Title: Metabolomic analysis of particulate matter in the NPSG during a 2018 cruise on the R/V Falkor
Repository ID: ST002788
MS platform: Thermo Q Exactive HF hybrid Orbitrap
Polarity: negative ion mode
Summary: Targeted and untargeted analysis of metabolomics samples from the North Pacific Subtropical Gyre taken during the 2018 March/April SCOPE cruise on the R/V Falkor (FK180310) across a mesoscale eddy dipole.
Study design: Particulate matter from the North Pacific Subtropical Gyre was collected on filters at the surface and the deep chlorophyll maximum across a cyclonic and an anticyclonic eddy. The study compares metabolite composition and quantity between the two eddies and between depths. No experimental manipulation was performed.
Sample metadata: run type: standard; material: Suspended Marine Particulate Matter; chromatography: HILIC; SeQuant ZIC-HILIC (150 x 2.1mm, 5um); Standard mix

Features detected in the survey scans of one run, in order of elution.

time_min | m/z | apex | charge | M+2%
10.69 | 312.897 | 6.7e4 | - | -
10.70 | 61.027 | 2.6e5 | - | -
10.70 | 562.874 | 1.0e5 | - | -
10.73 | 143.070 | 1.9e5 | - | -
10.73 | 61.009 | 1.5e5 | - | -
10.73 | 277.129 | 1.1e5 | - | -
10.73 | 312.397 | 1.0e5 | - | -
10.75 | 61.017 | 5.5e5 | - | -
10.75 | 60.870 | 4.8e5 | - | -
10.75 | 188.064 | 1.2e5 | - | -
10.75 | 60.976 | 1.0e5 | - | -
10.76 | 208.949 | 1.0e5 | - | -
10.76 | 189.040 | 6.1e4 | - | -
10.79 | 60.974 | 1.7e5 | - | -
10.79 | 311.398 | 1.3e5 | - | -
10.82 | 60.957 | 2.7e5 | - | -
10.84 | 158.963 | 9.7e4 | - | -
10.85 | 151.039 | 6.8e4 | - | -
10.87 | 76.997 | 1.6e5 | - | -
10.87 | 146.024 | 7.4e4 | - | -
10.87 | 214.080 | 6.7e4 | - | -
10.88 | 174.974 | 8.6e4 | - | -
10.90 | 172.957 | 4.5e5 | - | -
10.90 | 140.965 | 4.1e5 | - | -
10.90 | 105.935 | 3.0e5 | - | -
10.90 | 129.018 | 2.6e5 | - | -
10.90 | 346.872 | 2.0e5 | - | -
10.90 | 150.959 | 1.8e5 | - | -
10.90 | 201.077 | 1.2e5 | - | -
10.90 | 203.093 | 1.1e5 | - | -
10.90 | 114.019 | 1.0e5 | - | -
10.90 | 312.897 | 9.8e4 | - | -
10.90 | 146.035 | 9.4e4 | - | -
10.90 | 108.056 | 7.1e4 | - | -
10.91 | 157.015 | 1.1e5 | - | -
10.91 | 119.060 | 9.9e4 | - | -
10.93 | 134.960 | 4.9e5 | - | -
10.93 | 148.051 | 4.0e5 | - | -
10.93 | 122.035 | 2.6e5 | - | -
10.93 | 162.066 | 1.9e5 | - | -
10.93 | 93.008 | 1.9e5 | - | -
10.93 | 90.009 | 1.9e5 | - | -
10.93 | 88.039 | 1.6e5 | - | -
10.93 | 235.031 | 1.4e5 | - | -
10.93 | 134.071 | 1.1e5 | - | -
10.93 | 136.957 | 9.0e4 | - | -
10.93 | 117.003 | 7.8e4 | - | -
10.94 | 131.035 | 5.2e5 | - | -
10.94 | 121.051 | 5.0e5 | - | -
10.94 | 120.056 | 3.8e5 | - | -
10.94 | 157.051 | 3.7e5 | - | -
10.94 | 171.067 | 3.7e5 | - | -
10.94 | 134.035 | 3.5e5 | - | -
10.94 | 133.051 | 3.2e5 | - | -
10.94 | 147.067 | 2.8e5 | - | -
10.94 | 189.077 | 2.2e5 | - | -
10.94 | 149.046 | 1.9e5 | - | -
10.94 | 144.056 | 1.7e5 | - | -
10.94 | 160.051 | 1.7e5 | - | -
10.94 | 216.089 | 1.7e5 | - | -
10.94 | 111.055 | 1.6e5 | - | -
10.94 | 177.077 | 1.6e5 | - | -
10.94 | 198.078 | 1.6e5 | - | -
10.94 | 172.062 | 1.5e5 | - | -
10.94 | 121.040 | 1.5e5 | - | -
10.94 | 183.067 | 1.2e5 | - | -
10.94 | 116.024 | 1.2e5 | - | -
10.94 | 146.071 | 1.1e5 | - | -
10.94 | 185.045 | 1.1e5 | - | -
10.94 | 190.073 | 1.1e5 | - | -
10.94 | 96.055 | 9.0e4 | - | -
10.94 | 94.029 | 8.4e4 | - | -
10.94 | 135.055 | 7.6e4 | - | -
10.96 | 87.044 | 2.1e5 | - | -
10.96 | 75.008 | 1.2e5 | - | -
10.96 | 129.091 | 1.0e5 | - | -
10.97 | 61.027 | 2.4e5 | - | -
10.99 | 65.013 | 4.6e5 | - | -
10.99 | 107.024 | 2.3e5 | - | -
10.99 | 108.019 | 1.6e5 | - | -
10.99 | 249.970 | 1.4e5 | - | -
10.99 | 100.039 | 1.3e5 | - | -
10.99 | 74.024 | 1.2e5 | - | -
11.00 | 215.092 | 1.1e5 | - | -
11.02 | 105.959 | 9.0e4 | - | -
11.03 | 157.997 | 2.3e5 | - | -
11.03 | 125.899 | 1.4e5 | - | -
11.03 | 61.010 | 1.3e5 | - | -
11.05 | 97.065 | 1.0e5 | - | -
11.06 | 94.963 | 1.0e5 | - | -
11.06 | 255.923 | 1.0e5 | - | -
11.06 | 89.023 | 9.9e4 | - | -
11.06 | 213.149 | 6.5e4 | - | -
11.08 | 60.957 | 2.8e5 | - | -
11.09 | 158.963 | 1.1e5 | - | -
11.09 | 171.138 | 1.0e5 | - | -
11.11 | 107.933 | 1.1e5 | - | -
11.12 | 150.066 | 5.1e5 | - | -
11.12 | 107.043 | 4.9e5 | - | -
11.12 | 82.029 | 4.8e5 | - | -
11.12 | 107.024 | 4.7e5 | - | -
11.12 | 81.045 | 4.6e5 | - | -
11.12 | 82.040 | 4.5e5 | - | -
11.12 | 124.051 | 4.5e5 | - | -
11.12 | 175.061 | 4.2e5 | - | -
11.12 | 123.055 | 3.8e5 | - | -
11.12 | 110.035 | 3.2e5 | - | -
11.12 | 189.077 | 2.8e5 | - | -
11.12 | 108.019 | 2.6e5 | - | -
11.12 | 125.035 | 2.5e5 | - | -
11.12 | 173.082 | 2.2e5 | - | -
11.12 | 116.024 | 1.9e5 | - | -
11.12 | 152.046 | 1.7e5 | - | -
11.14 | 227.334 | 1.9e5 | - | -
11.14 | 196.025 | 8.2e4 | - | -
11.15 | 130.040 | 4.5e5 | - | -
11.15 | 118.040 | 4.5e5 | - | -
11.15 | 144.056 | 2.3e5 | - | -
11.15 | 201.077 | 1.8e5 | - | -
11.15 | 190.073 | 1.4e5 | - | -
11.15 | 185.082 | 1.3e5 | - | -
11.15 | 207.953 | 1.1e5 | - | -
11.15 | 310.898 | 1.1e5 | - | -
11.15 | 146.035 | 1.1e5 | - | -
11.17 | 105.045 | 5.3e5 | - | -
11.17 | 163.062 | 5.0e5 | - | -
11.17 | 120.056 | 4.9e5 | - | -
11.17 | 121.051 | 4.9e5 | - | -
11.17 | 171.067 | 3.9e5 | - | -
11.17 | 146.045 | 3.6e5 | - | -
11.17 | 159.067 | 3.5e5 | - | -
11.17 | 198.078 | 2.2e5 | - | -
11.17 | 93.008 | 1.8e5 | - | -
11.17 | 136.978 | 1.7e5 | - | -
11.17 | 84.008 | 1.3e5 | - | -
11.17 | 120.019 | 1.1e5 | - | -
11.17 | 117.003 | 1.0e5 | - | -
11.17 | 256.947 | 9.1e4 | - | -
11.17 | 196.063 | 6.2e4 | - | -
11.18 | 146.071 | 1.8e5 | - | -
11.18 | 89.023 | 1.1e5 | - | -
11.18 | 289.130 | 8.6e4 | - | -
11.20 | 95.024 | 3.3e5 | - | -
11.20 | 186.025 | 1.5e5 | - | -
11.20 | 311.398 | 1.4e5 | - | -
11.20 | 277.130 | 1.1e5 | - | -
11.23 | 265.079 | 2.1e5 | - | -
11.23 | 83.993 | 1.2e5 | - | -
11.24 | 214.081 | 7.7e4 | - | -
11.27 | 61.009 | 1.5e5 | - | -
11.29 | 206.952 | 3.9e5 | - | -
11.29 | 213.073 | 1.2e5 | - | -
11.30 | 68.013 | 4.1e5 | - | -
11.30 | 114.972 | 8.4e4 | - | -
11.32 | 140.018 | 1.2e5 | - | -
11.33 | 178.002 | 1.1e5 | - | -
11.35 | 540.054 | 3.4e5 | - | -
11.35 | 174.940 | 1.9e5 | - | -
11.35 | 562.874 | 1.2e5 | - | -
11.35 | 158.963 | 1.0e5 | - | -
11.36 | 133.040 | 1.3e5 | - | -
11.36 | 174.067 | 8.8e4 | - | -
11.38 | 137.035 | 9.3e4 | - | -
11.38 | 96.008 | 7.2e4 | - | -
11.39 | 111.019 | 1.5e5 | - | -
11.39 | 93.008 | 1.3e5 | - | -
11.41 | 130.040 | 4.6e5 | - | -
11.41 | 138.066 | 2.7e5 | - | -
11.41 | 144.056 | 1.8e5 | - | -
11.41 | 202.073 | 1.8e5 | - | -
11.41 | 198.078 | 1.5e5 | - | -
11.41 | 75.008 | 1.4e5 | - | -
11.41 | 172.062 | 1.4e5 | - | -
11.41 | 116.024 | 1.4e5 | - | -
11.41 | 96.056 | 1.3e5 | - | -
11.41 | 135.055 | 9.2e4 | - | -
11.42 | 61.004 | 1.4e5 | - | -
11.44 | 191.981 | 2.7e5 | - | -
11.44 | 61.036 | 2.2e5 | - | -
11.44 | 60.974 | 1.5e5 | - | -
11.44 | 149.046 | 1.2e5 | - | -
11.44 | 166.061 | 9.2e4 | - | -
11.44 | 215.092 | 6.9e4 | - | -
11.45 | 173.045 | 3.5e5 | - | -
11.45 | 88.039 | 2.5e5 | - | -
11.45 | 61.017 | 1.8e5 | - | -
11.45 | 328.906 | 1.1e5 | - | -
11.47 | 152.001 | 4.4e5 | - | -
11.47 | 386.036 | 2.4e5 | - | -
11.47 | 311.399 | 1.3e5 | - | -
11.47 | 80.916 | 1.2e5 | - | -
11.47 | 157.015 | 9.2e4 | - | -
11.48 | 198.956 | 9.3e4 | - | -
11.50 | 60.958 | 1.5e5 | - | -
11.50 | 105.959 | 1.1e5 | - | -
11.51 | 99.044 | 1.5e5 | - | -
11.51 | 158.007 | 7.8e4 | - | -
11.53 | 60.980 | 1.8e5 | - | -
11.54 | 312.397 | 1.1e5 | - | -
11.54 | 129.091 | 1.1e5 | - | -
11.54 | 348.869 | 8.3e4 | - | -
11.56 | 191.982 | 9.0e4 | - | -
11.57 | 207.953 | 1.2e5 | - | -
11.57 | 94.963 | 9.1e4 | - | -
11.57 | 134.986 | 8.9e4 | - | -
11.59 | 303.057 | 1.7e5 | - | -
11.59 | 117.003 | 1.0e5 | - | -
11.59 | 78.918 | 1.0e5 | - | -
11.60 | 135.982 | 2.8e5 | - | -
11.60 | 61.009 | 1.6e5 | - | -
11.62 | 227.331 | 1.7e5 | - | -
11.62 | 136.957 | 7.3e4 | - | -
11.63 | 60.967 | 4.7e5 | - | -
11.63 | 277.129 | 1.2e5 | - | -
11.66 | 162.067 | 1.2e5 | - | -
11.66 | 157.015 | 9.2e4 | - | -
11.68 | 203.056 | 3.0e5 | - | -
11.68 | 61.004 | 1.2e5 | - | -
11.70 | 161.045 | 5.5e5 | - | -
11.71 | 60.974 | 1.4e5 | - | -
11.71 | 562.874 | 1.0e5 | - | -
11.71 | 192.976 | 8.4e4 | - | -
11.72 | 221.066 | 1.4e5 | - | -
11.74 | 363.079 | 2.9e5 | - | -
11.74 | 312.896 | 1.3e5 | - | -
11.75 | 121.051 | 4.4e5 | - | -
11.75 | 131.035 | 4.2e5 | - | -
11.75 | 130.040 | 3.8e5 | - | -
11.75 | 159.067 | 2.8e5 | - | -
11.75 | 90.009 | 2.3e5 | - | -
11.75 | 198.078 | 1.7e5 | - | -
11.75 | 189.040 | 1.6e5 | - | -
11.75 | 121.040 | 1.4e5 | - | -
11.75 | 185.045 | 7.9e4 | - | -
11.77 | 116.024 | 1.1e5 | - | -
11.77 | 171.138 | 7.7e4 | - | -
11.78 | 158.963 | 1.4e5 | - | -
11.78 | 194.969 | 1.3e5 | - | -
11.78 | 117.091 | 7.3e4 | - | -
11.80 | 100.039 | 1.0e5 | - | -
11.80 | 230.954 | 8.5e4 | - | -
11.81 | 75.008 | 1.5e5 | - | -
11.83 | 68.013 | 4.8e5 | - | -
11.83 | 66.009 | 3.7e5 | - | -
11.83 | 191.056 | 3.2e5 | - | -
11.83 | 97.039 | 1.7e5 | - | -
11.83 | 135.970 | 1.3e5 | - | -
11.83 | 124.051 | 1.3e5 | - | -
11.83 | 177.077 | 1.3e5 | - | -
11.83 | 134.071 | 7.0e4 | - | -
11.85 | 61.009 | 1.5e5 | - | -
11.85 | 127.039 | 1.1e5 | - | -
11.85 | 83.993 | 1.1e5 | - | -
11.85 | 213.073 | 9.9e4 | - | -
11.89 | 135.944 | 4.1e5 | - | -
11.89 | 61.027 | 2.8e5 | - | -
11.91 | 198.956 | 1.1e5 | - | -
11.94 | 243.036 | 8.0e4 | - | -
11.95 | 93.008 | 2.6e5 | - | -
11.95 | 146.071 | 2.1e5 | - | -
11.95 | 177.077 | 2.1e5 | - | -
11.95 | 173.082 | 1.9e5 | - | -
11.95 | 161.082 | 1.5e5 | - | -
11.95 | 185.082 | 1.2e5 | - | -
11.95 | 111.019 | 1.1e5 | - | -
11.95 | 346.872 | 1.1e5 | - | -
11.95 | 249.970 | 1.0e5 | - | -
11.97 | 134.035 | 5.4e5 | - | -
11.97 | 171.067 | 5.3e5 | - | -
11.97 | 92.024 | 5.2e5 | - | -
11.97 | 157.051 | 5.1e5 | - | -
11.97 | 163.062 | 5.1e5 | - | -
11.97 | 61.017 | 4.9e5 | - | -
11.97 | 60.869 | 4.7e5 | - | -
11.97 | 68.013 | 4.7e5 | - | -
11.97 | 122.035 | 4.4e5 | - | -
11.97 | 136.051 | 4.4e5 | - | -
11.97 | 159.067 | 4.3e5 | - | -
11.97 | 133.051 | 3.9e5 | - | -
11.97 | 90.009 | 3.3e5 | - | -
11.97 | 147.067 | 3.3e5 | - | -
11.97 | 123.055 | 3.3e5 | - | -
11.97 | 175.062 | 3.2e5 | - | -
11.97 | 107.024 | 3.0e5 | - | -
11.97 | 186.078 | 2.9e5 | - | -
11.97 | 162.066 | 2.8e5 | - | -
11.97 | 95.024 | 2.7e5 | - | -
11.97 | 172.062 | 2.6e5 | - | -
11.97 | 144.056 | 2.6e5 | - | -
11.97 | 189.077 | 2.5e5 | - | -
11.97 | 138.066 | 2.4e5 | - | -
11.97 | 187.062 | 2.4e5 | - | -
11.97 | 160.051 | 2.2e5 | - | -
11.97 | 121.040 | 2.1e5 | - | -
11.97 | 119.024 | 2.0e5 | - | -
11.97 | 149.046 | 1.9e5 | - | -
11.97 | 183.067 | 1.8e5 | - | -
11.97 | 201.077 | 1.7e5 | - | -
11.97 | 216.089 | 1.7e5 | - | -
11.97 | 116.024 | 1.6e5 | - | -
11.97 | 177.040 | 1.6e5 | - | -
11.97 | 146.035 | 1.5e5 | - | -
11.97 | 203.093 | 1.4e5 | - | -
11.97 | 213.089 | 1.2e5 | - | -
11.97 | 119.060 | 1.1e5 | - | -
11.97 | 190.073 | 1.1e5 | - | -
11.97 | 114.019 | 9.3e4 | - | -
11.97 | 172.957 | 7.1e4 | - | -
11.98 | 150.066 | 2.9e5 | - | -
11.98 | 96.056 | 1.2e5 | - | -
11.98 | 164.082 | 8.4e4 | - | -
12.00 | 60.974 | 1.7e5 | - | -
12.00 | 61.009 | 1.3e5 | - | -
12.00 | 94.963 | 1.0e5 | - | -
12.01 | 198.955 | 1.0e5 | - | -
12.01 | 133.059 | 8.4e4 | - | -
12.03 | 60.957 | 2.2e5 | - | -
12.03 | 137.939 | 1.7e5 | - | -
12.04 | 60.975 | 1.4e5 | - | -
12.04 | 152.970 | 6.8e4 | - | -
12.07 | 74.023 | 1.5e5 | - | -
12.09 | 66.009 | 2.8e5 | - | -
12.09 | 121.040 | 1.3e5 | - | -
12.09 | 99.019 | 1.3e5 | - | -
12.09 | 134.985 | 1.2e5 | - | -
12.10 | 580.034 | 2.1e5 | - | -
12.10 | 310.898 | 1.3e5 | - | -
12.12 | 208.949 | 1.6e5 | - | -
12.12 | 203.093 | 6.4e4 | - | -
12.15 | 65.997 | 2.5e5 | - | -
12.15 | 111.055 | 2.0e5 | - | -
12.15 | 84.008 | 1.3e5 | - | -
12.16 | 125.899 | 1.4e5 | - | -
12.16 | 312.397 | 1.1e5 | - | -
12.18 | 61.017 | 3.1e5 | - | -
12.19 | 562.874 | 9.3e4 | - | -
12.22 | 158.996 | 2.1e5 | - | -
12.22 | 83.993 | 1.1e5 | - | -
12.24 | 61.017 | 5.5e5 | - | -
12.24 | 214.989 | 3.0e5 | - | -
12.24 | 193.973 | 2.2e5 | - | -
12.24 | 131.019 | 1.3e5 | - | -
12.25 | 172.976 | 3.6e5 | - | -
12.27 | 116.994 | 7.4e4 | - | -
12.29 | 60.869 | 5.2e5 | - | -
12.29 | 61.027 | 2.5e5 | - | -
12.29 | 207.977 | 2.2e5 | - | -
12.29 | 157.015 | 1.2e5 | - | -
12.29 | 194.969 | 1.0e5 | - | -
12.30 | 227.334 | 1.9e5 | - | -
12.32 | 134.985 | 1.2e5 | - | -
12.33 | 302.534 | 4.4e5 | - | -
12.35 | 61.036 | 2.7e5 | - | -
12.35 | 628.044 | 2.5e5 | - | -
12.35 | 210.986 | 1.4e5 | - | -
12.35 | 608.080 | 1.1e5 | - | -
12.35 | 259.119 | 7.2e4 | - | -
12.36 | 131.035 | 3.5e5 | - | -
12.36 | 159.067 | 2.6e5 | - | -
12.36 | 61.009 | 1.6e5 | - | -
12.36 | 216.089 | 1.1e5 | - | -
12.36 | 201.077 | 7.8e4 | - | -
12.38 | 66.009 | 1.4e5 | - | -
12.38 | 135.970 | 1.2e5 | - | -
12.39 | 213.073 | 1.1e5 | - | -
12.39 | 83.993 | 9.8e4 | - | -
12.41 | 60.978 | 1.2e5 | - | -
12.42 | 116.927 | 8.3e4 | - | -
12.42 | 107.933 | 8.3e4 | - | -
12.42 | 133.059 | 7.4e4 | - | -
12.45 | 80.964 | 3.5e5 | - | -
12.45 | 194.969 | 1.1e5 | - | -
12.47 | 122.035 | 4.5e5 | - | -
12.47 | 121.051 | 4.4e5 | - | -
12.47 | 157.051 | 3.8e5 | - | -
12.47 | 93.008 | 1.9e5 | - | -
12.47 | 111.019 | 1.5e5 | - | -
12.47 | 80.916 | 1.1e5 | - | -
12.48 | 76.997 | 1.5e5 | - | -
12.48 | 61.004 | 1.1e5 | - | -
12.48 | 312.397 | 1.0e5 | - | -
12.50 | 65.013 | 5.5e5 | - | -
12.50 | 92.024 | 5.0e5 | - | -
12.50 | 147.067 | 3.0e5 | - | -
12.50 | 149.046 | 1.9e5 | - | -
12.50 | 114.018 | 1.4e5 | - | -
12.50 | 84.008 | 1.4e5 | - | -
12.50 | 192.976 | 1.0e5 | - | -
12.50 | 215.092 | 9.1e4 | - | -
12.51 | 61.017 | 5.2e5 | - | -
12.51 | 78.918 | 8.8e4 | - | -
12.53 | 60.870 | 4.3e5 | - | -
12.53 | 60.957 | 1.7e5 | - | -
12.53 | 311.398 | 1.2e5 | - | -
12.53 | 134.987 | 7.1e4 | - | -
12.54 | 129.091 | 1.2e5 | - | -
12.54 | 158.007 | 8.7e4 | - | -
12.56 | 96.968 | 2.5e5 | - | -
12.56 | 75.008 | 1.5e5 | - | -
12.56 | 168.990 | 1.5e5 | - | -
